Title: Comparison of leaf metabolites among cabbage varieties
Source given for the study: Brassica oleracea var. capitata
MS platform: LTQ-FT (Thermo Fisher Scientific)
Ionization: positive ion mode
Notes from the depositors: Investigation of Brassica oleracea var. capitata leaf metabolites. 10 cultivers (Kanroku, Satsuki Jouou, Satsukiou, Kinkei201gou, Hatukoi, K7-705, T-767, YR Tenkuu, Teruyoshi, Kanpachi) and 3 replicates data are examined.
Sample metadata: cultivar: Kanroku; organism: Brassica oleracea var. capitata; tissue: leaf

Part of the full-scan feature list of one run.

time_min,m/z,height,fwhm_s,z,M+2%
55.44,552.356,7.5e3,9,-,-
55.44,810.300,6.8e3,16,-,-
55.44,819.397,5.9e3,11,-,-
55.44,1118.772,5.1e3,6,-,-
55.46,267.951,4.6e4,8,-,-
55.46,535.272,1.0e4,6,-,-
55.46,540.596,9.3e3,9,-,-
55.46,1102.780,8.4e3,9,1,-
55.46,829.391,6.4e3,17,-,-
55.46,267.954,6.3e3,8,-,-
55.49,497.747,7.2e3,29,-,-
55.49,555.308,6.3e3,9,-,-
55.49,609.209,5.3e3,6,-,-
55.49,1118.690,4.7e3,13,-,-
55.59,265.954,4.9e4,16,-,-
55.59,611.270,7.2e3,14,1,-
55.59,1125.612,6.9e3,18,-,-
55.59,811.480,5.4e3,29,-,-
55.62,307.981,4.6e3,13,-,-
55.67,306.980,6.1e3,14,-,-
55.78,223.526,5.6e3,13,-,-
55.78,404.707,5.5e3,8,-,-
55.86,610.274,3.9e4,19,-,-
55.86,834.911,3.1e4,11,-,-
55.86,377.042,1.9e4,41,-,-
55.86,269.948,1.9e4,27,-,-
55.86,642.276,9.9e3,6,-,-
55.86,312.990,8.4e3,27,-,-
55.86,811.943,7.6e3,28,-,-
55.86,1265.542,6.6e3,5,-,-
55.89,311.999,2.1e4,6,-,-
55.89,534.937,1.6e4,13,-,-
55.89,821.406,9.7e3,49,-,-
55.89,308.977,9.3e3,44,-,-
55.89,540.594,7.5e3,11,-,-
55.89,540.958,6.6e3,31,-,-
55.89,1102.559,6.6e3,35,-,-
55.89,1103.617,4.5e3,13,-,-
55.94,1101.618,2.1e4,13,-,-
55.94,570.827,1.2e4,31,-,-
55.94,376.031,1.2e4,34,-,-
55.97,609.229,1.3e4,27,-,-
55.97,658.270,8.1e3,13,-,-
55.97,1280.563,7.9e3,17,-,-
55.97,1123.053,7.0e3,19,-,-
55.97,818.436,5.3e3,14,-,-
55.97,812.378,4.8e3,50,-,-
55.97,223.527,4.6e3,28,-,-
56.04,626.345,1.0e4,27,-,-
56.10,611.277,1.3e4,8,-,-
56.12,1080.221,9.6e3,8,-,-
56.12,223.530,7.3e3,17,-,-
56.12,609.325,5.8e3,9,-,-
56.15,534.938,1.8e4,11,3,-
56.15,269.948,1.6e4,33,-,-
56.15,609.314,1.5e4,39,-,-
56.15,1361.214,1.2e4,23,-,-
56.15,1081.224,1.2e4,9,-,-
56.15,308.997,1.2e4,8,-,-
56.15,541.617,1.1e4,12,-,-
56.15,1114.523,9.0e3,12,-,-
56.15,381.036,7.3e3,12,-,-
56.15,1123.533,7.2e3,14,-,-
56.15,611.267,7.1e3,36,-,-
56.15,1336.880,6.9e3,14,-,-
56.15,1103.637,6.3e3,28,-,-
56.15,1217.608,5.7e3,30,-,-
56.15,267.945,5.0e3,40,-,-
56.15,1218.486,5.0e3,9,-,-
56.17,810.339,4.4e4,11,2,-
56.17,307.989,2.3e4,44,-,-
56.17,579.271,1.9e4,25,-,-
56.17,309.986,1.5e4,16,-,-
56.17,812.924,9.0e3,28,-,-
56.17,818.437,5.3e3,19,-,-
56.17,1114.981,5.3e3,19,-,-
56.20,235.183,3.7e4,6,-,-
56.20,312.998,3.4e4,9,-,-
56.20,810.300,7.8e3,11,-,-
56.20,378.028,5.8e3,35,-,-
56.20,310.996,5.3e3,22,-,-
56.20,811.842,5.3e3,36,-,-
56.25,378.042,8.2e3,20,-,-
56.30,818.878,4.5e3,14,-,-
56.33,1124.537,4.9e3,16,-,-
56.36,610.273,3.8e4,17,-,-
56.36,1101.621,2.8e4,17,1,-
56.36,818.396,1.7e4,8,-,-
56.36,310.994,1.5e4,8,-,-
56.36,1081.557,1.1e4,14,-,-
56.36,265.949,1.0e4,9,-,-
56.36,641.288,7.2e3,20,-,-
56.36,625.251,6.6e3,11,-,-
56.36,625.289,5.8e3,8,-,-
56.38,380.033,4.3e4,21,-,-
56.38,235.183,4.2e4,6,-,-
56.38,834.409,2.8e4,8,1,-
56.38,811.340,2.1e4,8,-,-
56.38,657.267,1.9e4,8,-,-
56.38,608.274,1.6e4,8,-,-
